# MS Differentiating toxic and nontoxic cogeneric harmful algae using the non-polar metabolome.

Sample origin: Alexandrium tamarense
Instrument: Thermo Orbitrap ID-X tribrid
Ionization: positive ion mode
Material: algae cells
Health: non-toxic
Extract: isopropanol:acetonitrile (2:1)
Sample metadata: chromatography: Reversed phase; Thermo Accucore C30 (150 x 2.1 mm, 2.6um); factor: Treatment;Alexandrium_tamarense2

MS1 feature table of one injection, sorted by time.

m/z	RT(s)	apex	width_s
911.745	385	7.0e5	4
1047.748	385	7.0e5	18
690.567	386	8.9e5	5
850.656	386	7.9e5	6
1070.823	386	7.8e5	5
788.661	386	7.3e5	4
762.709	386	1.4e6	3
952.703	386	1.3e6	4
990.739	386	9.3e5	6
857.648	386	8.9e5	3
734.593	386	7.1e5	4
697.586	387	2.8e6	3
832.241	387	1.8e6	3
852.692	387	1.8e6	4
854.630	387	1.7e6	5
723.601	387	1.4e6	3
720.662	387	1.2e6	4
614.536	387	9.0e5	4
853.675	387	8.2e5	8
877.653	387	7.0e5	4
883.664	387	6.7e5	3
701.619	387	4.5e6	4
872.698	387	3.4e6	4
878.708	387	1.0e6	4
1028.734	387	7.0e5	4
924.723	387	6.8e5	9
890.708	388	3.9e6	4
1155.047	388	2.1e6	3
920.698	388	1.9e6	15
960.786	388	1.2e6	3
1030.749	388	9.6e5	19
1006.750	388	8.6e5	13
974.802	388	6.9e5	3
1181.063	388	4.7e6	3
551.503	388	2.4e6	4
371.316	388	1.7e6	22
392.288	388	1.5e6	7
1474.952	388	9.9e5	3
804.614	388	7.3e5	4
313.274	389	3.1e6	3
879.690	389	1.7e6	7
595.530	389	1.5e6	3
642.525	389	8.4e5	4
640.588	389	7.6e5	4
922.714	389	4.4e6	8
596.645	389	2.5e6	6
896.698	389	2.1e6	6
339.289	389	1.9e6	3
946.713	389	1.7e6	17
1104.063	389	1.4e6	3
710.593	389	1.2e6	4
525.488	390	2.9e6	4
542.514	390	2.9e6	4
610.661	390	1.7e6	6
736.609	390	1.6e6	4
1338.081	390	8.5e5	3
766.635	390	7.9e5	4
820.666	390	7.4e5	7
633.485	390	6.5e5	4
743.559	391	4.3e6	4
648.593	391	4.0e6	4
1010.802	391	1.5e6	4
535.556	391	1.1e6	4
1024.818	391	1.0e6	5
612.592	391	8.8e5	4
791.659	391	8.5e5	4
1238.050	391	1.8e6	3
643.527	391	1.6e6	4
838.677	391	1.2e6	4
794.687	391	6.8e5	4
927.669	391	6.3e5	10
902.687	392	2.1e6	13
864.693	392	1.5e6	8
769.574	392	1.2e6	4
934.771	392	9.5e5	6
790.656	392	9.2e5	6
974.744	392	7.9e5	8
954.718	392	7.9e5	10
653.548	392	7.6e5	3
908.755	392	6.9e5	3
903.563	392	6.4e5	4
895.621	392	2.7e6	3
856.703	392	2.4e6	4
792.614	392	1.4e6	4
678.567	392	1.3e6	4
667.527	392	1.1e6	3
688.588	392	9.4e5	4
642.603	392	7.7e5	4
1254.866	393	3.9e6	4
918.698	393	1.6e6	3
881.627	393	8.1e5	2
681.582	393	7.3e5	6
876.672	394	2.6e6	15
1355.806	394	2.0e6	4
1372.832	394	1.4e6	4
840.671	394	1.4e6	5
973.509	394	1.1e6	4
774.625	394	7.9e5	4
628.551	394	7.9e5	3
666.567	394	7.8e5	4
578.551	394	7.1e5	3
950.723	394	4.6e6	3
885.601	394	3.3e6	4
964.739	394	3.0e6	4
1116.771	394	2.3e6	3
907.656	394	1.1e6	3
1004.734	394	9.0e5	6
758.609	394	6.9e5	6
978.776	394	6.6e5	5
911.674	394	6.6e5	5
868.645	395	3.5e6	4
892.645	395	2.2e6	3
726.640	395	1.9e6	4
826.713	395	1.7e6	4
675.604	395	1.5e6	3
852.672	395	1.4e6	4
973.732	395	1.2e6	10
804.672	395	7.5e5	6
703.564	396	2.2e6	4
728.583	396	2.0e6	3
479.392	396	8.2e5	9
978.718	396	7.0e5	4
1034.802	396	6.6e5	3
804.614	396	4.9e6	3
944.755	396	2.8e6	3
856.645	396	1.7e6	4
762.625	396	9.4e5	4
1194.785	396	8.3e5	4
1012.818	396	8.0e5	7
972.786	396	7.6e5	3
754.598	396	6.3e5	4
921.679	397	1.9e6	3
974.744	397	7.1e5	3
748.567	397	1.2e6	4
680.583	397	6.7e5	4
638.608	398	4.5e6	4
596.561	398	2.1e6	4
652.624	398	1.9e6	4
573.485	398	1.6e6	3
295.263	398	9.8e5	4
595.541	398	7.8e5	3
886.713	398	5.1e6	4
971.695	398	2.7e6	3
928.760	398	1.3e6	2
798.640	399	3.2e6	4
822.682	399	2.6e6	4
1369.821	399	1.5e6	3
1386.848	399	1.3e6	3
1020.786	399	1.2e6	3
883.643	399	1.0e6	4
750.559	399	8.4e5	10
932.734	399	7.0e5	3
690.603	399	6.8e5	3
850.713	399	6.4e5	4
814.635	399	6.2e5	3
1062.833	399	5.1e6	3
1076.849	399	3.7e6	3
942.739	399	1.6e6	8
1022.802	399	8.2e5	4
1250.917	399	6.4e5	3
730.598	400	1.9e6	4
972.729	400	1.7e6	10
854.687	400	1.6e6	9
1582.138	400	1.4e6	3
862.713	400	1.1e6	4
761.641	400	7.1e5	3
1092.771	400	6.7e5	3
844.703	400	6.4e5	7
688.588	401	2.5e6	3
1099.709	401	1.3e6	3
818.630	401	1.1e6	3
618.525	401	1.1e6	3
932.733	401	1.1e6	3
802.656	401	1.0e6	6
948.765	401	8.5e5	6
974.781	401	8.2e5	6
756.614	401	7.8e5	4
1024.760	401	6.5e5	7
598.577	401	4.3e6	3
692.583	401	3.1e6	3
898.713	401	2.3e6	7
882.718	401	1.9e6	3
910.713	401	9.4e5	7
928.703	401	7.6e5	18
910.692	402	2.7e6	3
1120.769	402	2.5e6	4
976.739	402	2.2e6	3
934.692	402	2.1e6	3
806.687	402	2.0e6	3
887.616	402	1.6e6	3
911.617	402	1.3e6	3
990.755	402	1.3e6	5
874.714	402	1.2e6	7
740.640	402	1.1e6	5
894.661	402	3.9e6	3
966.755	402	2.4e6	3
906.260	402	2.0e6	3
994.723	402	1.3e6	3
872.698	402	1.2e6	8
904.761	402	1.1e6	3
